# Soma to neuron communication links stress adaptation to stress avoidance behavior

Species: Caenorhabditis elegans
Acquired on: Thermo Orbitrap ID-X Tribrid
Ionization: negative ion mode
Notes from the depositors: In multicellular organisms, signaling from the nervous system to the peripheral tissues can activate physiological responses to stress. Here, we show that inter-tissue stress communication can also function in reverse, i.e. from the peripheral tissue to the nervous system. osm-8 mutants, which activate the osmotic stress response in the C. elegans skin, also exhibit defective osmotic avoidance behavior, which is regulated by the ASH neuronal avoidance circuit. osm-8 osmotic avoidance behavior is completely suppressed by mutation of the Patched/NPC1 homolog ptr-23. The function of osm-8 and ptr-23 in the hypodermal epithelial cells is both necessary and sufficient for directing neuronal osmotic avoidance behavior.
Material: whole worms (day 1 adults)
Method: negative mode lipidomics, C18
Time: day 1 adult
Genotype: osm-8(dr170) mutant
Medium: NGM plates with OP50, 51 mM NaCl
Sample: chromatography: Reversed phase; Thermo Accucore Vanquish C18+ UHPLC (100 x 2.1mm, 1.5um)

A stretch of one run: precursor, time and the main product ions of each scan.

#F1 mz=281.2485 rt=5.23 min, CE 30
**Dominant [over 70%]** 281.249
**Trace [up to 10%]** 281.184	281.331

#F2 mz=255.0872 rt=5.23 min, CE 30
**Dominant [over 70%]** 255.233
**Trace [up to 10%]** 255.163	255.199	255.259

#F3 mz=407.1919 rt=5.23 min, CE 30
**Dominant [over 70%]** 53.964	59.014	61.988	102.865

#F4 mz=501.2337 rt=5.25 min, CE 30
**Dominant [over 70%]** 501.231
**Major [30 to 70%]** 59.014
**Minor [10 to 30%]** 61.988	71.886	353.752	417.345

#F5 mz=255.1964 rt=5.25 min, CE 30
**Dominant [over 70%]** 255.199
**Minor [10 to 30%]** 173.046

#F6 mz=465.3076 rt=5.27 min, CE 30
**Dominant [over 70%]** 59.014
**Major [30 to 70%]** 61.988
**Minor [10 to 30%]** 67.302	73.760	85.334

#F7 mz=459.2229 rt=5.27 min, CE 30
**Dominant [over 70%]** 59.014
**Major [30 to 70%]** 99.045	112.985	113.061
**Minor [10 to 30%]** 243.886

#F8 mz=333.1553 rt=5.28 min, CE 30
**Dominant [over 70%]** 59.014
**Major [30 to 70%]** 87.009	95.051	333.153
**Minor [10 to 30%]** 57.035	113.061	247.740

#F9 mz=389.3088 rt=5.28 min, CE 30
**Dominant [over 70%]** 59.014
**Trace [up to 10%]** 60.433	65.636	70.433	78.980	113.061	149.721	232.722	343.452

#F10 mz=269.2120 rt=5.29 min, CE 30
**Dominant [over 70%]** 269.248
**Trace [up to 10%]** 269.175	269.184	269.216

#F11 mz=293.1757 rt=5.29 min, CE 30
**Dominant [over 70%]** 249.186	293.178
**Major [30 to 70%]** 193.161	225.093

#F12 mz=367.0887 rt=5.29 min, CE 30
**Dominant [over 70%]** 367.090
**Minor [10 to 30%]** 84.065	121.029	232.862	315.304	332.895

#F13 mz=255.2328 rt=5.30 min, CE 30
**Dominant [over 70%]** 255.233
**Trace [up to 10%]** 173.046

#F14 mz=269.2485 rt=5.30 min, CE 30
**Dominant [over 70%]** 269.249
**Trace [up to 10%]** 269.175	269.218	269.322

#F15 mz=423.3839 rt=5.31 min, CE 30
**Dominant [over 70%]** 423.385
**Minor [10 to 30%]** 61.988
**Trace [up to 10%]** 54.917	158.990	281.103

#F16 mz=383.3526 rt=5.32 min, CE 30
**Dominant [over 70%]** 59.014	64.584	76.149

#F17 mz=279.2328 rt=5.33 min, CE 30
**Dominant [over 70%]** 279.232
**Trace [up to 10%]** 59.014	59.561	80.525	92.339	97.927	100.611	120.827	130.229	197.499

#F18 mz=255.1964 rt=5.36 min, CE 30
**Dominant [over 70%]** 255.199
**Minor [10 to 30%]** 87.009

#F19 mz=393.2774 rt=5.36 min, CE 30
**Dominant [over 70%]** 50.545	59.014	76.588	86.029	92.696	130.503	145.679	324.072

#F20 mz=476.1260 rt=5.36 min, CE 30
**Dominant [over 70%]** 476.126
**Trace [up to 10%]** 52.953	59.014	61.988	70.007	79.982

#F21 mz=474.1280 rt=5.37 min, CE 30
**Dominant [over 70%]** 474.130
**Minor [10 to 30%]** 59.014
**Trace [up to 10%]** 61.988	98.891	271.886

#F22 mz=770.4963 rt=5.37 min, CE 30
**Dominant [over 70%]** 281.249
**Major [30 to 70%]** 291.197	309.207	770.493
**Minor [10 to 30%]** 187.904	300.056	497.195	515.299	605.830

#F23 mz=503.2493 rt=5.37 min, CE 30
**Dominant [over 70%]** 59.014
**Major [30 to 70%]** 68.959	124.133	217.911

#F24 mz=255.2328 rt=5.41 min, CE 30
**Dominant [over 70%]** 255.233
**Trace [up to 10%]** 255.123	255.161	255.199	255.287	255.303

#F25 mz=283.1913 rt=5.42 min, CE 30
**Dominant [over 70%]** 283.264
**Trace [up to 10%]** 283.198

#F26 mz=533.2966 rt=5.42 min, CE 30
**Dominant [over 70%]** 59.014	61.988	62.044	87.009	298.058	305.922
**Major [30 to 70%]** 56.898	78.963

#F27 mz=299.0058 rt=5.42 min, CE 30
**Dominant [over 70%]** 217.003
**Major [30 to 70%]** 59.014	87.009

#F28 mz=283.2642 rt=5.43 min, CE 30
**Dominant [over 70%]** 283.264
**Trace [up to 10%]** 283.198	283.329	283.346

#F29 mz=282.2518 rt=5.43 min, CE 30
**Dominant [over 70%]** 282.252
**Trace [up to 10%]** 58.010	201.026	261.140	268.088

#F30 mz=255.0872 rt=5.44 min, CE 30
**Dominant [over 70%]** 255.233
**Trace [up to 10%]** 255.199	255.259	255.302

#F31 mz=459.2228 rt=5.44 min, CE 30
**Dominant [over 70%]** 59.014
**Major [30 to 70%]** 283.263	356.225	459.229
**Minor [10 to 30%]** 97.066	99.046

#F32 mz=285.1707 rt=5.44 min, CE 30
**Dominant [over 70%]** 59.014
**Major [30 to 70%]** 285.171

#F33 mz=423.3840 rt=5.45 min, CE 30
**Dominant [over 70%]** 423.385
**Minor [10 to 30%]** 59.014	61.988	91.009	330.295	342.360

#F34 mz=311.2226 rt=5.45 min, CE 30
**Dominant [over 70%]** 311.223
**Major [30 to 70%]** 223.209

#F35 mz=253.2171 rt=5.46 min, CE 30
**Dominant [over 70%]** 253.217
**Major [30 to 70%]** 209.156

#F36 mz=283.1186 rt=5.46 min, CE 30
**Dominant [over 70%]** 283.264
**Trace [up to 10%]** 282.252	283.199	283.347

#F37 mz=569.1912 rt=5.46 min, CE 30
**Dominant [over 70%]** 493.138
**Major [30 to 70%]** 509.168
**Minor [10 to 30%]** 62.784	70.134	80.684	114.247	194.406	425.077

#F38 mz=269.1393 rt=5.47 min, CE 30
**Dominant [over 70%]** 50.914

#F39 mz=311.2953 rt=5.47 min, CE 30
**Dominant [over 70%]** 311.300
**Minor [10 to 30%]** 82.967	94.065	112.952	238.178	265.093

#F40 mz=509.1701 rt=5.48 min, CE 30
**Dominant [over 70%]** 493.139
**Major [30 to 70%]** 425.077
**Minor [10 to 30%]** 293.069	494.142	509.172
**Trace [up to 10%]** 59.013	89.121	267.248	390.823	493.051

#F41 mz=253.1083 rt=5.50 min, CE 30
**Dominant [over 70%]** 209.155
**Minor [10 to 30%]** 90.873	106.872

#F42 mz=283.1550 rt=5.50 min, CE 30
**Dominant [over 70%]** 283.264
**Trace [up to 10%]** 283.199	283.347

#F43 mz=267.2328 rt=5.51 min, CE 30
**Dominant [over 70%]** 267.233
**Trace [up to 10%]** 218.136

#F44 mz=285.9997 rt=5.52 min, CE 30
**Dominant [over 70%]** 59.014
**Major [30 to 70%]** 51.916	55.027	71.076
**Minor [10 to 30%]** 62.983	143.890	159.935	267.099

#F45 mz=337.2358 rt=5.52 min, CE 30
**Dominant [over 70%]** 255.234
**Major [30 to 70%]** 54.955	140.347	190.213

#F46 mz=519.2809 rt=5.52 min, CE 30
**Dominant [over 70%]** 63.437	85.443	97.030	206.384	277.326	331.190

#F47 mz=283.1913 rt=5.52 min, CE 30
**Dominant [over 70%]** 283.264
**Trace [up to 10%]** 283.184	283.199	283.329	283.346

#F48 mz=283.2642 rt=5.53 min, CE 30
**Dominant [over 70%]** 283.264
**Trace [up to 10%]** 283.199	283.329	283.346

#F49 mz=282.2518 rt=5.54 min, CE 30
**Dominant [over 70%]** 282.252
**Trace [up to 10%]** 51.523	61.350	74.877	165.277	201.026

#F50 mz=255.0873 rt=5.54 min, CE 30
**Dominant [over 70%]** 157.052

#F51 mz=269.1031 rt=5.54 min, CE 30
**Dominant [over 70%]** 129.056

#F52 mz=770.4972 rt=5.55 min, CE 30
**Dominant [over 70%]** 281.250
**Major [30 to 70%]** 291.197	309.209	770.496
**Minor [10 to 30%]** 100.934	127.863	132.933	283.090	443.848

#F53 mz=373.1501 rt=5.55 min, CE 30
**Dominant [over 70%]** 59.014
**Minor [10 to 30%]** 52.570	161.424

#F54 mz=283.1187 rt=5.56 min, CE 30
**Dominant [over 70%]** 283.264
**Trace [up to 10%]** 282.252	283.199	283.347

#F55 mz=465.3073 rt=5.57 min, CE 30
**Dominant [over 70%]** 59.014
**Major [30 to 70%]** 61.988	97.066	153.901

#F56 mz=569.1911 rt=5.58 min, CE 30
**Dominant [over 70%]** 493.140
**Major [30 to 70%]** 425.074
**Minor [10 to 30%]** 388.872	509.175

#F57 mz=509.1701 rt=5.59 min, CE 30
**Dominant [over 70%]** 493.140
**Minor [10 to 30%]** 293.072	425.077	509.171
**Trace [up to 10%]** 55.957	116.949	198.066	246.239	345.880	494.140

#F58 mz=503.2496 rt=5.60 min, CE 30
**Dominant [over 70%]** 59.014	62.771	138.334	140.244	258.009
**Major [30 to 70%]** 80.305

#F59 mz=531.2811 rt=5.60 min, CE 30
**Dominant [over 70%]** 59.014	87.009
**Major [30 to 70%]** 101.379	126.442	144.360	446.613

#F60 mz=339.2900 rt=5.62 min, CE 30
**Dominant [over 70%]** 339.291
**Trace [up to 10%]** 50.462
